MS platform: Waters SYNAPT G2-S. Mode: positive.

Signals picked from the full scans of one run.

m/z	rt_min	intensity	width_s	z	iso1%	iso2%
413.142	10.02	3.0e2	13	-	-	-
219.093	10.02	2.6e2	11	-	-	-
97.984	10.02	2.4e2	7	-	-	-
181.103	10.02	2.4e2	13	-	-	-
111.961	10.02	2.1e2	21	-	-	-
289.139	10.02	1.5e2	9	-	-	-
347.221	10.04	3.4e2	7	-	-	-
558.435	10.04	3.3e2	13	-	-	-
291.158	10.04	3.2e2	18	-	-	-
201.107	10.04	1.7e2	13	-	-	-
213.107	10.09	4.6e2	32	-	-	-
225.909	10.09	2.7e2	14	-	-	-
606.309	10.09	2.3e2	12	-	-	-
126.965	10.12	3.7e2	19	-	-	-
90.500	10.12	3.4e2	23	-	-	-
307.133	10.12	3.0e2	9	-	-	-
271.151	10.12	2.2e2	21	-	-	-
455.228	10.12	2.1e2	11	-	-	-
371.186	10.12	1.9e2	18	-	-	-
295.225	10.12	1.8e2	17	-	-	-
381.260	10.12	1.7e2	13	-	-	-
335.198	10.12	1.3e2	13	-	-	-
237.145	10.16	4.1e2	29	-	-	-
259.130	10.16	4.1e2	7	-	-	-
339.163	10.16	2.7e2	16	-	-	-
101.952	10.16	2.0e2	18	-	-	-
149.091	10.16	1.8e2	18	-	-	-
114.964	10.16	1.6e2	14	-	-	-
159.112	10.16	1.4e2	17	-	-	-
118.058	10.19	5.0e2	18	-	-	-
171.145	10.19	4.2e2	27	-	-	-
343.211	10.19	3.3e2	14	-	-	-
299.111	10.19	2.9e2	25	-	-	-
357.166	10.19	2.8e2	15	-	-	-
199.144	10.19	2.0e2	17	-	-	-
163.142	10.19	2.0e2	20	-	-	-
297.217	10.19	1.9e2	21	-	-	-
293.211	10.19	1.9e2	16	-	-	-
96.965	10.19	1.8e2	13	-	-	-
173.091	10.19	1.8e2	27	-	-	-
437.270	10.21	4.4e2	13	-	-	-
250.174	10.21	3.2e2	22	-	-	-
267.193	10.21	2.9e2	20	-	-	-
453.245	10.21	2.9e2	4	-	-	-
307.190	10.21	2.8e2	3	-	-	-
315.158	10.21	2.2e2	11	-	-	-
217.157	10.21	2.2e2	14	-	-	-
172.128	10.21	1.9e2	23	-	-	-
199.147	10.21	1.4e2	14	-	-	-
351.258	10.22	3.7e2	15	-	-	-
295.191	10.22	3.1e2	9	-	-	-
263.160	10.22	3.0e2	20	-	-	-
107.079	10.22	2.9e2	20	-	-	-
179.137	10.22	2.6e2	16	-	-	-
132.049	10.22	1.9e2	41	-	-	-
245.878	10.22	1.7e2	12	-	-	-
316.249	10.22	1.7e2	9	-	-	-
119.079	10.24	4.6e2	8	-	-	-
157.078	10.24	3.8e2	10	-	-	-
231.135	10.24	1.5e2	13	-	-	-
145.030	10.24	1.3e2	9	-	-	-
221.149	10.26	5.0e2	22	-	-	-
413.149	10.26	3.5e2	15	-	-	-
191.938	10.26	2.4e2	22	-	-	-
193.119	10.26	2.3e2	9	-	-	-
135.110	10.26	2.2e2	19	-	-	-
125.965	10.26	1.5e2	11	-	-	-
133.058	10.30	4.8e2	15	-	-	-
449.160	10.30	2.6e2	13	-	-	-
175.143	10.30	2.5e2	33	-	-	-
297.168	10.30	2.2e2	26	-	-	-
123.110	10.30	2.2e2	12	-	-	-
97.985	10.30	1.6e2	14	-	-	-
352.255	10.32	4.2e2	10	-	-	-
109.094	10.32	2.6e2	27	-	-	-
177.051	10.32	2.4e2	8	-	-	-
161.091	10.35	4.3e2	28	-	-	-
81.063	10.35	3.7e2	8	-	-	-
251.160	10.35	3.4e2	51	-	-	-
295.195	10.38	2.6e2	14	-	-	-
219.172	10.38	2.2e2	15	-	-	-
223.128	10.38	2.0e2	15	-	-	-
179.103	10.40	3.7e2	13	-	-	-
145.948	10.40	2.3e2	17	-	-	-
365.204	10.40	2.3e2	10	-	-	-
217.159	10.40	2.2e2	16	-	-	-
289.177	10.43	5.0e2	20	-	-	-
729.339	10.43	4.8e2	10	-	-	-
419.179	10.43	4.3e2	10	-	-	-
254.994	10.43	4.0e2	9	-	-	-
317.138	10.43	3.8e2	12	-	-	-
218.153	10.43	3.8e2	31	-	-	-
366.966	10.43	3.8e2	8	-	-	-
171.114	10.43	2.7e2	14	-	-	-
323.182	10.43	2.6e2	12	-	-	-
277.177	10.46	3.1e2	50	-	-	-
179.079	10.46	2.9e2	10	-	-	-
97.956	10.46	2.7e2	14	-	-	-
114.084	10.46	2.3e2	55	-	-	-
110.065	10.46	2.2e2	17	-	-	-
78.992	10.46	1.9e2	14	-	-	-
413.269	10.51	3.7e2	19	-	-	-
413.147	10.51	3.5e2	17	-	-	-
181.103	10.51	2.6e2	19	-	-	-
233.148	10.51	2.6e2	24	-	-	-
338.346	10.53	4.1e2	25	-	-	-
361.180	10.53	3.6e2	6	-	-	-
291.159	10.53	2.1e2	10	-	-	-
301.180	10.53	2.1e2	20	-	-	-
270.105	10.53	2.0e2	12	-	-	-
279.193	10.53	1.7e2	27	-	-	-
553.198	10.54	4.7e2	4	-	-	-
395.172	10.54	3.9e2	26	-	-	-
285.099	10.54	2.7e2	9	-	-	-
335.185	10.54	2.5e2	6	-	-	-
309.208	10.54	1.6e2	28	-	-	-
262.114	10.54	1.3e2	12	-	-	-
263.161	10.56	4.2e2	13	-	-	-
667.438	10.56	3.6e2	9	-	-	-
88.995	10.56	2.4e2	45	-	-	-
159.111	10.56	2.3e2	19	-	-	-
311.184	10.58	4.0e2	11	-	-	-
323.146	10.58	3.8e2	8	-	-	-
535.352	10.58	3.6e2	8	-	-	-
265.177	10.58	2.9e2	25	-	-	-
221.151	10.58	2.7e2	19	-	-	-
195.134	10.58	2.4e2	5	-	-	-
392.166	10.58	2.2e2	7	-	-	-
242.881	10.58	2.0e2	10	-	-	-
341.196	10.58	1.9e2	15	-	-	-
297.220	10.58	1.9e2	22	-	-	-
250.175	10.61	4.3e2	6	-	-	-
338.342	10.61	4.3e2	35	-	-	-
513.338	10.61	4.1e2	13	-	-	-
365.084	10.61	3.6e2	7	-	-	-
128.055	10.61	2.9e2	14	-	-	-
467.215	10.61	2.8e2	6	-	-	-
243.138	10.61	2.0e2	14	-	-	-
163.106	10.61	1.8e2	23	-	-	-
193.099	10.61	1.8e2	18	-	-	-
293.172	10.63	4.6e2	23	-	-	-
327.200	10.63	3.7e2	14	-	-	-
189.159	10.63	3.6e2	9	-	-	-
91.047	10.63	2.9e2	13	-	-	-
172.128	10.63	1.5e2	11	-	-	-
237.146	10.63	1.5e2	10	-	-	-
255.231	10.65	3.9e2	15	-	-	-
475.306	10.65	2.6e2	20	-	-	-
137.958	10.68	4.8e2	10	-	-	-
358.176	10.68	4.7e2	17	-	-	-
125.980	10.68	3.8e2	15	-	-	-
170.091	10.68	3.2e2	64	-	-	-
140.983	10.68	2.8e2	13	-	-	-
127.973	10.68	2.7e2	100	-	-	-
99.952	10.68	2.7e2	15	-	-	-
213.124	10.68	2.6e2	13	-	-	-
327.254	10.68	2.6e2	16	-	-	-
145.095	10.68	2.5e2	55	-	-	-
323.186	10.68	2.1e2	13	-	-	-
233.152	10.68	2.0e2	14	-	-	-
138.984	10.68	1.9e2	12	-	-	-
133.924	10.68	1.8e2	8	-	-	-
303.122	10.73	3.8e2	9	-	-	-
94.959	10.73	3.1e2	19	-	-	-
93.063	10.73	1.3e2	9	-	-	-
156.884	10.74	2.9e2	73	-	-	-
232.887	10.74	2.7e2	13	-	-	-
77.031	10.74	2.6e2	28	-	-	-
154.985	10.74	2.1e2	12	-	-	-
295.222	10.74	2.0e2	14	-	-	-
275.166	10.74	1.8e2	11	-	-	-
356.301	10.74	1.6e2	26	-	-	-
92.960	10.76	3.2e2	49	-	-	-
257.134	10.76	2.7e2	18	-	-	-
245.875	10.76	2.5e2	29	-	-	-
192.135	10.76	1.8e2	12	-	-	-
124.950	10.76	1.7e2	11	-	-	-
257.096	10.79	3.6e2	15	-	-	-
109.963	10.79	3.4e2	38	-	-	-
121.094	10.79	3.3e2	53	-	-	-
179.059	10.79	3.2e2	36	-	-	-
199.144	10.79	2.8e2	27	-	-	-
91.498	10.79	2.5e2	10	-	-	-
457.280	10.79	2.1e2	18	-	-	-
313.166	10.79	1.8e2	14	-	-	-
250.858	10.79	1.8e2	13	-	-	-
197.124	10.81	3.9e2	21	-	-	-
311.187	10.81	3.3e2	6	-	-	-
247.076	10.81	3.2e2	6	-	-	-
231.119	10.81	2.2e2	13	-	-	-
275.198	10.81	1.6e2	15	-	-	-
207.171	10.84	4.3e2	10	-	-	-
199.175	10.84	3.6e2	33	-	-	-
267.159	10.84	3.4e2	15	-	-	-
112.960	10.84	3.2e2	64	-	-	-
109.095	10.84	3.0e2	35	-	-	-
395.210	10.84	2.6e2	7	-	-	-
245.880	10.84	2.6e2	34	-	-	-
475.312	10.84	1.5e2	10	-	-	-
250.177	10.86	3.9e2	40	-	-	-
163.143	10.86	3.4e2	28	-	-	-
279.231	10.86	2.9e2	20	-	-	-
415.133	10.86	2.8e2	12	-	-	-
245.150	10.86	2.5e2	14	-	-	-
101.951	10.86	2.2e2	32	-	-	-
235.129	10.86	2.2e2	20	-	-	-
205.155	10.86	2.2e2	9	-	-	-
153.085	10.86	2.0e2	13	-	-	-
368.273	10.86	1.4e2	12	-	-	-
230.888	10.88	3.5e2	41	-	-	-
177.159	10.88	3.1e2	44	-	-	-
167.140	10.88	3.0e2	13	-	-	-
161.128	10.88	2.4e2	32	-	-	-
372.193	10.88	2.3e2	21	-	-	-
99.957	10.88	2.3e2	31	-	-	-
179.101	10.88	2.0e2	13	-	-	-
359.166	10.88	1.8e2	13	-	-	-
153.107	10.93	3.4e2	34	-	-	-
213.144	10.93	3.1e2	28	-	-	-
327.219	10.93	2.8e2	8	-	-	-
279.195	10.93	2.2e2	31	-	-	-
173.128	10.93	2.1e2	23	-	-	-
291.194	10.93	1.9e2	47	-	-	-
114.959	10.93	1.7e2	23	-	-	-
195.120	10.93	1.7e2	23	-	-	-
309.148	10.96	4.8e2	12	-	-	-
253.214	10.96	4.7e2	12	-	-	-
107.079	10.96	4.5e2	22	-	-	-
453.216	10.96	3.3e2	32	-	-	-
237.143	10.96	3.1e2	21	-	-	-
267.083	10.96	2.4e2	12	-	-	-
192.142	10.96	2.1e2	34	-	-	-
152.998	10.96	1.6e2	22	-	-	-
207.167	10.96	1.6e2	16	-	-	-
116.100	10.99	4.7e2	10	-	-	-
117.953	10.99	4.6e2	21	-	-	-
184.881	10.99	4.4e2	42	-	-	-
111.962	10.99	3.6e2	21	-	-	-
397.241	10.99	3.5e2	7	-	-	-
167.014	10.99	3.2e2	13	-	-	-
523.205	10.99	2.7e2	19	-	-	-
142.986	10.99	2.4e2	18	-	-	-
313.907	10.99	1.8e2	25	-	-	-
195.098	11.02	3.0e2	14	-	-	-
281.171	11.02	2.5e2	26	-	-	-
131.079	11.02	2.4e2	51	-	-	-
413.225	11.02	2.4e2	16	-	-	-
297.218	11.02	2.0e2	13	-	-	-
126.964	11.02	1.9e2	20	-	-	-
315.179	11.02	1.8e2	19	-	-	-
151.106	11.02	1.6e2	13	-	-	-
267.191	11.06	2.4e2	47	-	-	-
189.158	11.06	2.1e2	21	-	-	-
141.929	11.06	1.8e2	28	-	-	-
229.139	11.09	5.0e2	59	-	-	-
323.161	11.09	2.9e2	27	-	-	-
181.117	11.09	2.8e2	13	-	-	-
142.978	11.09	2.2e2	21	-	-	-
293.109	11.09	2.0e2	21	-	-	-
237.073	11.09	1.9e2	13	-	-	-
411.147	11.09	1.8e2	31	-	-	-
113.053	11.14	4.0e2	23	-	-	-
223.108	11.14	3.7e2	7	-	-	-
177.123	11.14	2.6e2	36	-	-	-
174.123	11.14	2.3e2	21	-	-	-
112.080	11.14	2.2e2	21	-	-	-
281.101	11.17	3.1e2	29	-	-	-
232.888	11.17	2.8e2	23	-	-	-
327.197	11.17	2.7e2	39	-	-	-
265.251	11.17	2.7e2	25	-	-	-
293.151	11.17	2.4e2	17	-	-	-
237.183	11.17	2.3e2	32	-	-	-
297.222	11.17	2.1e2	17	-	-	-
259.165	11.17	1.8e2	23	-	-	-
818.379	11.20	4.1e2	15	-	-	-
375.217	11.20	3.9e2	17	-	-	-
158.148	11.20	2.0e2	18	-	-	-
174.143	11.27	4.6e2	23	-	-	-
135.074	11.27	3.4e2	36	-	-	-
295.225	11.27	3.3e2	21	-	-	-
170.091	11.27	2.7e2	13	-	-	-
117.063	11.27	2.0e2	48	-	-	-
251.199	11.30	4.7e2	11	-	-	-
271.115	11.30	3.2e2	11	-	-	-
250.182	11.30	2.2e2	24	-	-	-
149.090	11.30	2.2e2	33	-	-	-
179.031	11.30	1.9e2	10	-	-	-
199.145	11.35	3.2e2	9	-	-	-
356.304	11.35	2.8e2	7	-	-	-
227.201	11.35	2.8e2	26	-	-	-
114.084	11.35	2.6e2	29	-	-	-
167.982	11.35	2.6e2	28	-	-	-
301.079	11.35	2.4e2	13	-	-	-
148.080	11.35	2.0e2	14	-	-	-
436.353	11.37	4.7e2	16	-	-	-
149.127	11.37	3.3e2	17	-	-	-
158.091	11.37	3.1e2	46	-	-	-
195.025	11.37	3.1e2	27	-	-	-
109.094	11.40	5.0e2	8	-	-	-
281.171	11.40	3.8e2	12	-	-	-
123.110	11.40	3.1e2	88	-	-	-
367.268	11.40	2.9e2	26	-	-	-
291.193	11.40	2.3e2	21	-	-	-
134.065	11.40	2.3e2	12	-	-	-
214.249	11.42	4.3e2	22	-	-	-
181.103	11.42	3.5e2	51	-	-	-
330.083	11.42	3.3e2	10	-	-	-
586.429	11.42	3.2e2	6	-	-	-
428.381	11.42	3.1e2	7	-	-	-
199.129	11.42	2.7e2	7	-	-	-
121.095	11.42	2.4e2	8	-	-	-
451.166	11.42	2.2e2	9	-	-	-
154.984	11.42	2.1e2	25	-	-	-
427.288	11.44	4.4e2	44	-	-	-
248.860	11.44	3.2e2	55	-	-	-
504.290	11.44	3.2e2	7	-	-	-
78.992	11.44	2.9e2	51	-	-	-
329.249	11.44	2.1e2	21	-	-	-
199.164	11.47	4.9e2	7	-	-	-
223.167	11.47	4.2e2	17	-	-	-
465.251	11.47	3.7e2	22	-	-	-
321.207	11.47	3.6e2	26	-	-	-
325.200	11.47	3.4e2	9	-	-	-
373.191	11.47	3.3e2	32	-	-	-
189.160	11.47	2.9e2	13	-	-	-
260.187	11.47	2.2e2	7	-	-	-
147.111	11.47	2.0e2	51	-	-	-
209.152	11.47	2.0e2	12	-	-	-
495.264	11.47	1.9e2	19	-	-	-
289.216	11.50	1.9e2	17	-	-	-
451.287	11.50	1.7e2	13	-	-	-
228.266	11.52	4.8e2	42	-	-	-
215.886	11.52	4.7e2	53	-	-	-
295.190	11.52	3.4e2	10	-	-	-
523.204	11.52	3.4e2	12	-	-	-
81.063	11.52	2.8e2	29	-	-	-
132.050	11.52	2.4e2	37	-	-	-
125.076	11.52	2.2e2	19	-	-	-
177.109	11.57	3.8e2	16	-	-	-
429.248	11.57	3.8e2	32	-	-	-
149.054	11.57	3.2e2	25	-	-	-
237.219	11.57	2.8e2	8	-	-	-
172.128	11.57	2.3e2	12	-	-	-
114.096	11.57	2.3e2	24	-	-	-
133.923	11.57	2.2e2	14	-	-	-
381.185	11.57	2.2e2	13	-	-	-
125.958	11.57	1.6e2	14	-	-	-
309.184	11.59	5.0e2	12	-	-	-
783.345	11.59	4.4e2	7	-	-	-
818.403	11.59	4.0e2	14	-	-	-
127.973	11.59	3.2e2	9	-	-	-
119.079	11.59	2.8e2	60	-	-	-
305.212	11.59	2.6e2	36	-	-	-
179.059	11.59	2.3e2	15	-	-	-
662.297	11.61	3.8e2	5	-	-	-
109.963	11.61	2.4e2	16	-	-	-
137.076	11.61	2.3e2	46	-	-	-
646.318	11.63	4.4e2	13	-	-	-
413.223	11.63	3.7e2	19	-	-	-
293.155	11.63	3.2e2	10	-	-	-
269.062	11.63	2.4e2	9	-	-	-
457.286	11.63	1.8e2	14	-	-	-
265.178	11.66	4.8e2	17	-	-	-
195.169	11.66	4.5e2	9	-	-	-
281.098	11.66	3.7e2	22	-	-	-
192.121	11.66	3.5e2	32	-	-	-
217.193	11.66	1.8e2	14	-	-	-
242.884	11.66	1.7e2	11	-	-	-
193.117	11.69	3.7e2	14	-	-	-
133.095	11.69	3.0e2	30	-	-	-
91.497	11.69	2.4e2	25	-	-	-
261.183	11.69	2.3e2	23	-	-	-
117.063	11.73	4.7e2	26	-	-	-
179.103	11.73	4.4e2	30	-	-	-
311.199	11.73	3.6e2	37	-	-	-
145.094	11.73	3.4e2	39	-	-	-
167.981	11.73	2.7e2	11	-	-	-
283.168	11.73	2.4e2	13	-	-	-
246.859	11.73	2.3e2	33	-	-	-
136.080	11.78	4.6e2	43	-	-	-
358.172	11.78	4.4e2	11	-	-	-
429.302	11.78	4.1e2	18	-	-	-
359.171	11.78	4.0e2	31	-	-	-
135.074	11.78	3.9e2	18	-	-	-
295.200	11.78	3.6e2	17	-	-	-
195.025	11.78	3.2e2	19	-	-	-
467.261	11.78	3.1e2	13	-	-	-
605.368	11.78	3.1e2	23	-	-	-
251.090	11.78	3.0e2	33	-	-	-
356.302	11.78	2.0e2	27	-	-	-
311.296	11.82	4.3e2	18	-	-	-
167.014	11.82	4.2e2	27	-	-	-
621.351	11.82	2.8e2	16	-	-	-
351.197	11.82	2.6e2	11	-	-	-
340.165	11.82	2.4e2	19	-	-	-
523.350	11.82	2.1e2	19	-	-	-
151.106	11.82	1.6e2	22	-	-	-
425.270	11.85	4.5e2	10	-	-	-
876.566	11.85	4.3e2	8	-	-	-
179.029	11.85	4.0e2	34	-	-	-
